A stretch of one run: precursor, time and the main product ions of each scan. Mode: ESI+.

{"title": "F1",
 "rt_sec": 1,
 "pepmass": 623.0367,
 "masses": [393.968,413.974,415.973,455.985,475.989,477.987,540.007,541.007,558.017,623.031],
 "heights": [14.83,8.47,10.82,10.46,15.69,28.88,82.40,8.86,25.12,100.00]}

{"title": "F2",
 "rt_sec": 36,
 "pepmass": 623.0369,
 "masses": [331.954,393.968,415.971,455.986,475.994,477.989,540.003,541.011,558.017,623.031],
 "heights": [8.53,10.67,7.73,13.50,14.08,27.70,74.96,9.36,25.29,100.00]}

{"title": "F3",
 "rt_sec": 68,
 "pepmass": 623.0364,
 "masses": [331.954,393.969,415.971,455.988,475.992,477.987,540.006,541.013,558.016,623.032],
 "heights": [7.05,12.11,10.99,13.11,16.28,30.10,73.78,10.31,27.08,100.00]}

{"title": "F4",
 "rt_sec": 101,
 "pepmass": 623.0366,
 "masses": [393.967,413.977,415.970,455.986,475.991,477.990,540.006,541.011,558.016,623.032],
 "heights": [13.33,11.76,10.19,14.11,19.16,33.00,84.55,9.45,28.68,100.00]}

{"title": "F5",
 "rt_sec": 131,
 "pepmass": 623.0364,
 "masses": [393.969,413.979,415.970,455.988,475.994,477.989,540.006,541.007,558.018,623.031],
 "heights": [14.45,12.14,10.20,12.89,18.39,34.99,88.90,8.95,28.79,100.00]}

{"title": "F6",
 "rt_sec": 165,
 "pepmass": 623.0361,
 "masses": [393.969,413.976,415.975,455.988,475.990,477.988,540.005,541.006,558.014,623.031],
 "heights": [12.55,10.18,9.25,15.74,15.18,33.28,89.41,14.30,31.31,100.00]}

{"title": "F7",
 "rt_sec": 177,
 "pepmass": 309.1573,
 "masses": [129.024,151.037,173.048,181.048,225.074,226.074,231.061,260.066,275.088,276.090],
 "heights": [31.88,18.51,21.74,52.34,78.03,23.11,18.14,13.89,100.00,17.21]}

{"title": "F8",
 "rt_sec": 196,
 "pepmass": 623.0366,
 "masses": [393.970,413.979,415.972,455.987,475.992,477.989,540.007,541.007,558.016,623.032],
 "heights": [14.22,8.72,9.02,14.85,19.16,26.08,94.44,7.44,27.73,100.00]}

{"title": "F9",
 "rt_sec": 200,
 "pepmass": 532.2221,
 "masses": [231.063,275.089,295.100,297.109,325.104,342.110,473.143,474.147,475.145,532.224],
 "heights": [6.58,17.88,3.97,6.77,9.98,8.58,100.00,30.13,6.69,4.24]}

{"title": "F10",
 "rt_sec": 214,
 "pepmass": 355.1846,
 "masses": [161.007,222.107,243.093,252.906,255.143,299.092,330.658,352.669,353.177,355.181],
 "heights": [21.92,29.22,32.30,21.92,25.78,21.92,27.69,32.69,23.46,100.00]}

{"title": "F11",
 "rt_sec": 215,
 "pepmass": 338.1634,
 "masses": [120.079,121.062,151.039,161.062,184.098,226.104,258.877,273.130,335.650,338.162],
 "heights": [18.57,16.44,17.77,20.42,18.57,15.65,20.69,19.10,16.44,100.00]}

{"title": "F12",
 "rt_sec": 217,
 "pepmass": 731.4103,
 "masses": [731.405],
 "heights": [100.00]}

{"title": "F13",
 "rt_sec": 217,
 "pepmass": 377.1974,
 "masses": [150.089,234.125,263.076,342.200,352.684,361.169,363.028,374.690,375.184,377.195],
 "heights": [7.42,7.42,8.80,7.21,7.95,7.53,7.64,25.76,11.56,100.00]}

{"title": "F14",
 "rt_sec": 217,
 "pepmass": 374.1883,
 "masses": [120.076,130.999,131.083,263.079,301.111,329.109,330.159,352.177,352.673,374.185],
 "heights": [7.58,6.32,6.68,7.58,6.59,6.41,6.95,17.79,15.26,100.00]}

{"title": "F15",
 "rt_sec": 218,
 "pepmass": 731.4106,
 "masses": [115.033,175.084,488.226,524.549,622.031,622.639,644.008,731.404],
 "heights": [0.91,1.01,1.00,0.91,1.20,1.07,1.50,100.00]}

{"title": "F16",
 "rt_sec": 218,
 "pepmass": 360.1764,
 "masses": [104.051,210.960,260.044,315.147,316.114,357.666,358.128,358.171,360.171],
 "heights": [8.38,5.40,6.33,5.49,6.80,6.33,9.03,8.29,100.00]}

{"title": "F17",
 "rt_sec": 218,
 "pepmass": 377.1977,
 "masses": [86.095,120.080,130.998,167.080,221.125,225.104,358.189,374.691,375.194,377.196],
 "heights": [23.89,27.54,19.64,16.20,14.58,13.35,13.96,20.64,14.98,100.00]}

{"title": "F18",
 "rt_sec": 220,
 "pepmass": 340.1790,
 "masses": [84.084,86.095,120.076,130.085,164.067,297.134,338.176],
 "heights": [53.91,78.12,55.47,62.50,100.00,46.88,55.47]}

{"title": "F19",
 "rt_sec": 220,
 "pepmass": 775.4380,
 "masses": [89.057,133.086,157.082,331.081,773.223,775.431],
 "heights": [0.69,0.85,0.61,0.56,0.53,100.00]}

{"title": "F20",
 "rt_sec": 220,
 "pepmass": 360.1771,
 "masses": [86.096,180.097,297.136,313.126,360.174],
 "heights": [32.08,26.42,18.24,26.10,100.00]}

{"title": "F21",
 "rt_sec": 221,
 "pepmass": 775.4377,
 "masses": [157.082,645.088,775.430],
 "heights": [1.11,0.85,100.00]}

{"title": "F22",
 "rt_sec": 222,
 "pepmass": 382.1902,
 "masses": [133.062,207.048,271.045,295.193,297.136,334.137,366.128,379.678,380.174,382.187],
 "heights": [2.84,2.70,2.84,2.53,3.26,2.63,3.15,7.51,5.02,100.00]}

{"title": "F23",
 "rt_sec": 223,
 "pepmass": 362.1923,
 "masses": [89.058,90.974,99.043,133.064,188.917,224.134,285.070,359.179,359.685,362.189],
 "heights": [4.03,3.79,5.02,7.18,3.38,3.68,3.79,4.96,10.57,100.00]}

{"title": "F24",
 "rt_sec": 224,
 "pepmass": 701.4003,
 "masses": [86.095,120.078,644.000,698.220,698.371,699.140,699.361,701.393],
 "heights": [1.98,2.63,3.44,2.01,7.05,2.18,2.57,100.00]}

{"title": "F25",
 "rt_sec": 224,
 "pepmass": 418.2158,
 "masses": [86.093,126.092,155.114,187.149,315.081,321.149,349.168,361.185,396.200,418.212],
 "heights": [11.83,6.51,7.95,5.58,6.68,5.58,5.83,5.66,9.05,100.00]}

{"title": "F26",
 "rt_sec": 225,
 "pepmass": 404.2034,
 "masses": [89.057,120.078,238.039,259.139,271.088,290.952,401.188,401.694,402.191,404.200],
 "heights": [2.11,1.42,1.33,1.53,1.37,1.40,2.39,6.17,3.95,100.00]}

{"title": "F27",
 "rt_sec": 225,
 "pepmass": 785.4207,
 "masses": [499.764,623.030,688.217,785.416],
 "heights": [0.81,0.95,0.86,100.00]}

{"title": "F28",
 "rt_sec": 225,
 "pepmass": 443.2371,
 "masses": [133.079,156.100,305.151,418.203,419.227,440.224,440.728,441.224,441.728,443.234],
 "heights": [1.14,1.17,1.55,1.40,1.32,11.72,11.46,5.90,1.58,100.00]}

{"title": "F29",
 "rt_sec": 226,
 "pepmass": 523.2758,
 "masses": [329.057,497.280,502.238,520.264,520.773,521.211,521.278,523.272],
 "heights": [6.58,5.36,7.33,15.98,11.37,9.21,8.18,100.00]}

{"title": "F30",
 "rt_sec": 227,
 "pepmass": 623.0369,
 "masses": [331.953,393.970,415.969,455.990,475.990,477.991,540.004,541.007,558.019,623.031],
 "heights": [8.01,14.03,8.10,9.43,17.39,38.11,84.86,9.75,20.93,100.00]}

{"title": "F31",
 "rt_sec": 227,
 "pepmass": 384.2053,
 "masses": [133.083,181.100,256.043,351.125,381.694,382.693,384.203],
 "heights": [5.16,8.53,5.41,4.92,20.00,6.81,100.00]}

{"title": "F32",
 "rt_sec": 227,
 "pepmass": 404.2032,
 "masses": [256.044,270.109,343.113,369.141,381.133,401.691,404.201],
 "heights": [4.41,4.41,5.26,4.41,9.88,5.19,100.00]}

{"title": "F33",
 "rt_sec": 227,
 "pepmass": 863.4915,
 "masses": [133.082,177.108,438.194,678.018,863.484],
 "heights": [3.11,2.67,2.67,3.44,100.00]}

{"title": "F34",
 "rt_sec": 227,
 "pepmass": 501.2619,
 "masses": [133.084,229.155,263.138,369.143,386.162,498.247,498.752,499.176,499.253,501.258],
 "heights": [19.34,7.32,4.86,5.95,4.23,27.39,9.04,4.81,8.18,100.00]}

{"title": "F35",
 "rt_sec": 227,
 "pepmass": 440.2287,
 "masses": [133.084,181.088,211.109,299.034,398.986,404.200,438.200,440.227],
 "heights": [13.68,4.26,3.63,4.71,3.76,4.58,4.90,100.00]}

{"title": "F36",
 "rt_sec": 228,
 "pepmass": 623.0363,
 "masses": [393.968,413.975,415.971,455.989,475.994,477.989,540.006,541.006,558.016,623.031],
 "heights": [13.87,8.85,10.33,10.44,13.14,30.68,92.21,7.16,22.81,100.00]}

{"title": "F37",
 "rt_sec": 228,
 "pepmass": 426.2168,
 "masses": [89.059,133.083,347.169,370.987,391.191,419.227,423.208,423.704,424.209,426.213],
 "heights": [1.63,2.26,1.11,1.84,1.01,1.07,2.36,3.59,1.82,100.00]}

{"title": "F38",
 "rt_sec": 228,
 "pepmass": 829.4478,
 "masses": [572.617,726.245,829.441],
 "heights": [1.77,1.64,100.00]}

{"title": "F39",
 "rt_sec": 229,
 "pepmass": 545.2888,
 "masses": [83.086,133.081,389.127,406.215,440.271,465.247,542.270,542.778,543.273,545.284],
 "heights": [4.41,6.65,6.37,5.36,5.29,4.34,15.66,8.68,11.12,100.00]}

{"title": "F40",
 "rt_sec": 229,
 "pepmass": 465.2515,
 "masses": [89.059,208.096,305.153,440.229,449.232,462.238,462.743,463.244,463.731,465.248],
 "heights": [2.18,0.72,0.63,1.72,0.64,12.60,8.24,3.89,0.86,100.00]}

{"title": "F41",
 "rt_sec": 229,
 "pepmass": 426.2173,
 "masses": [111.073,120.078,218.096,239.125,299.171,349.115,417.424,423.204,423.704,426.213],
 "heights": [2.66,1.98,1.91,3.26,1.91,2.55,2.02,2.22,4.50,100.00]}

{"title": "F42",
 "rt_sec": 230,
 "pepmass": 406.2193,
 "masses": [87.042,107.046,133.083,137.057,177.110,241.113,261.101,403.210,404.200,406.214],
 "heights": [3.33,2.31,2.88,2.84,2.80,2.57,2.54,7.31,10.07,100.00]}

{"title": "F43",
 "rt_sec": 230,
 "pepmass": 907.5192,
 "masses": [181.020,589.333,762.502,907.508],
 "heights": [3.56,3.62,3.98,100.00]}

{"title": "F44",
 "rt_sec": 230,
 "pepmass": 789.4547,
 "masses": [156.075,316.235,622.035,650.673,785.405,786.420,787.426,789.449],
 "heights": [4.44,4.31,5.94,4.11,12.27,8.55,3.79,100.00]}

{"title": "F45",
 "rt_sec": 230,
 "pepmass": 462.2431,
 "masses": [89.058,133.085,177.111,317.115,349.183,388.888,437.231,460.176,460.256,462.238],
 "heights": [10.82,12.29,6.68,7.67,9.83,9.44,9.64,6.59,6.68,100.00]}

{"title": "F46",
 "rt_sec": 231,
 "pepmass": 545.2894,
 "masses": [89.059,133.084,177.112,180.099,542.277,542.778,543.195,543.279,543.782,545.285],
 "heights": [2.42,2.88,0.94,0.75,11.67,7.38,0.98,6.11,2.43,100.00]}

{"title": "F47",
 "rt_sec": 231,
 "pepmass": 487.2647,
 "masses": [89.058,133.083,283.145,393.209,405.209,412.681,484.253,484.755,485.254,487.260],
 "heights": [0.56,0.90,0.57,0.85,0.74,0.61,12.77,6.92,4.79,100.00]}

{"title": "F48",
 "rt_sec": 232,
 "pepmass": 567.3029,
 "masses": [89.059,133.084,177.109,287.151,556.308,564.290,564.791,565.294,565.795,567.298],
 "heights": [4.14,5.03,1.29,0.95,1.20,13.04,7.82,5.92,2.56,100.00]}

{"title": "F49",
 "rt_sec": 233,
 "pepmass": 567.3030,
 "masses": [89.059,133.083,177.109,375.193,556.304,564.290,564.790,565.294,565.796,567.299],
 "heights": [1.27,1.99,1.85,0.53,0.53,12.09,6.61,5.74,1.82,100.00]}

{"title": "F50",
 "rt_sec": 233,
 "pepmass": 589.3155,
 "masses": [89.059,111.042,133.081,239.147,305.184,494.193,586.305,586.807,587.296,589.312],
 "heights": [2.33,3.13,10.13,3.45,2.07,2.45,14.09,9.92,4.40,100.00]}

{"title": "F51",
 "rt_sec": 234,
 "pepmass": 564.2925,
 "masses": [89.057,99.042,133.084,221.137,283.169,437.235,556.813,562.131,562.252,564.289],
 "heights": [14.79,5.57,13.92,5.43,4.45,5.11,4.17,4.21,4.21,100.00]}

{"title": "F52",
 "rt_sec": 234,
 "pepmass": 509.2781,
 "masses": [116.071,133.083,261.127,400.934,437.232,481.262,506.263,506.768,507.267,509.275],
 "heights": [0.55,1.19,0.59,0.61,1.10,0.53,7.45,6.79,2.70,100.00]}

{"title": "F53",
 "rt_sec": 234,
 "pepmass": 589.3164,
 "masses": [89.058,133.083,155.069,177.109,287.145,586.303,586.805,587.307,587.810,589.312],
 "heights": [1.47,5.72,0.88,1.01,1.15,14.12,6.32,8.19,2.24,100.00]}

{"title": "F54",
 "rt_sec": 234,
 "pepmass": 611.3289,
 "masses": [89.058,133.085,305.156,375.191,608.317,608.822,609.316,609.362,609.808,611.323],
 "heights": [2.11,1.68,1.42,1.78,7.34,5.83,4.62,2.86,1.60,100.00]}

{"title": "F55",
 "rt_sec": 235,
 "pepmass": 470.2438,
 "masses": [95.053,258.072,269.136,291.050,324.092,346.163,467.232,467.723,468.236,470.240],
 "heights": [1.62,1.95,1.62,1.80,2.05,2.60,6.24,1.97,1.95,100.00]}

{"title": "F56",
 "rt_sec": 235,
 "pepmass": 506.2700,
 "masses": [89.058,120.078,315.048,393.181,393.208,394.167,425.165,470.237,503.235,506.264],
 "heights": [20.87,11.36,10.17,9.64,19.02,10.44,9.11,27.22,8.98,100.00]}

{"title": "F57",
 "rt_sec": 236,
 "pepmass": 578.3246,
 "masses": [89.058,133.084,217.102,261.126,305.153,349.179,393.210,437.233,481.259,578.319],
 "heights": [38.79,100.00,33.86,33.42,32.20,26.46,27.95,38.79,22.66,17.80]}

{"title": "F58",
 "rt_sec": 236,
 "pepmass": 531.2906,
 "masses": [133.081,175.099,381.108,393.202,528.279,528.780,529.188,529.281,529.790,531.288],
 "heights": [0.98,0.68,0.65,0.77,6.92,7.55,0.72,2.85,0.73,100.00]}

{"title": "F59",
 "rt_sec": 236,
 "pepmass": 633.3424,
 "masses": [89.058,180.100,217.102,587.255,612.319,630.330,630.831,631.328,631.830,633.337],
 "heights": [1.36,1.38,1.35,1.75,1.25,15.88,7.79,3.92,2.80,100.00]}

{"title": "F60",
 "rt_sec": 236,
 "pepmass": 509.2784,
 "masses": [89.058,133.082,134.087,175.097,177.111,364.861,506.261,506.770,507.264,509.273],
 "heights": [12.24,24.63,5.04,3.60,11.05,3.74,9.80,8.73,7.39,100.00]}

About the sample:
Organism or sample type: Homo sapiens
Instrument: maXis
Preparation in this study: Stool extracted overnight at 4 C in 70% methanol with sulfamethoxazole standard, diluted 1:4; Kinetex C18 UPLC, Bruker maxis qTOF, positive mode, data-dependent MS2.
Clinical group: Crohn's disease
Material: feces
Data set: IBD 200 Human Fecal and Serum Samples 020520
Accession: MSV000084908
